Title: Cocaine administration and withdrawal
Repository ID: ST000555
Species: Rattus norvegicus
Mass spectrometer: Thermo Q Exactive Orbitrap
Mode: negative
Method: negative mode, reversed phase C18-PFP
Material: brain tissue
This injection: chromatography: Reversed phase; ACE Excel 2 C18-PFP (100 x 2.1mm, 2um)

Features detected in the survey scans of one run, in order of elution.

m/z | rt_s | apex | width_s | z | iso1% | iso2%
890.6 | 374 | 1.9e4 | 5 | - | - | -
817.0 | 374 | 9.3e3 | 3 | - | - | -
887.0 | 374 | 9.2e3 | 2 | - | - | -
415.2 | 374 | 8.8e3 | 9 | - | - | -
961.6 | 374 | 8.8e3 | 3 | - | - | -
924.1 | 374 | 8.4e3 | 3 | - | - | -
985.4 | 374 | 8.3e3 | 4 | - | - | -
896.4 | 374 | 8.1e3 | 5 | - | - | -
998.0 | 374 | 8.0e3 | 14 | - | - | -
958.1 | 374 | 7.3e3 | 3 | - | - | -
993.8 | 374 | 6.9e3 | 4 | - | - | -
953.9 | 374 | 6.4e3 | 3 | - | - | -
976.6 | 374 | 5.9e3 | 4 | - | - | -
466.4 | 374 | 5.9e3 | 2 | - | - | -
922.0 | 374 | 5.9e3 | 4 | - | - | -
692.7 | 374 | 5.9e3 | 8 | - | - | -
966.6 | 375 | 1.4e4 | 4 | - | - | -
907.5 | 375 | 1.1e4 | 3 | - | - | -
969.8 | 375 | 9.9e3 | 3 | - | - | -
983.2 | 375 | 8.5e3 | 4 | 1 | 66 | -
997.2 | 375 | 7.1e3 | 5 | - | - | -
722.4 | 375 | 6.7e3 | 4 | - | - | -
764.8 | 375 | 6.2e3 | 2 | - | - | -
219.2 | 375 | 6.1e3 | 3 | - | - | -
334.6 | 375 | 2.2e4 | 2 | - | - | -
206.6 | 375 | 1.0e4 | 2 | - | - | -
860.4 | 375 | 6.9e3 | 5 | - | - | -
877.5 | 375 | 6.3e3 | 2 | - | - | -
440.6 | 376 | 2.9e4 | 4 | 1 | 14 | -
484.7 | 376 | 2.5e4 | 4 | 1 | 14 | -
250.7 | 376 | 1.8e4 | 6 | - | - | -
286.8 | 376 | 1.5e4 | 5 | - | - | -
506.9 | 376 | 1.4e4 | 4 | - | - | -
612.9 | 376 | 1.3e4 | 3 | - | - | -
370.8 | 376 | 1.3e4 | 4 | - | - | -
167.0 | 376 | 1.1e4 | 9 | - | - | -
101.0 | 376 | 1.1e4 | 11 | - | - | -
454.5 | 376 | 9.4e3 | 3 | - | - | -
264.7 | 376 | 8.9e3 | 5 | - | - | -
145.0 | 376 | 8.4e3 | 9 | - | - | -
400.9 | 376 | 4.8e4 | 4 | 1 | 8 | -
272.8 | 376 | 1.8e4 | 7 | - | - | -
824.8 | 376 | 1.3e4 | 5 | - | - | -
189.0 | 376 | 1.2e4 | 6 | - | - | -
389.8 | 376 | 7.8e3 | 4 | - | - | -
348.8 | 376 | 7.2e3 | 1 | - | - | -
295.0 | 376 | 6.0e3 | 6 | - | - | -
356.7 | 377 | 2.9e4 | 5 | - | - | -
185.0 | 377 | 1.4e4 | 9 | 1 | 10 | -
590.6 | 377 | 7.3e3 | 4 | - | - | -
522.1 | 377 | 6.0e3 | 4 | - | - | -
334.9 | 377 | 2.0e4 | 5 | 1 | 10 | 18
436.9 | 377 | 7.5e3 | 6 | - | - | -
440.0 | 377 | 6.7e3 | 5 | - | - | -
228.9 | 378 | 1.0e4 | 7 | - | - | -
522.3 | 379 | 8.9e3 | 3 | - | - | -
456.7 | 379 | 5.9e3 | 6 | 1 | 31 | -
267.0 | 380 | 5.8e3 | 6 | - | - | -
350.7 | 380 | 6.0e3 | 8 | 1 | 32 | -
95.0 | 384 | 1.1e4 | 30 | - | - | -
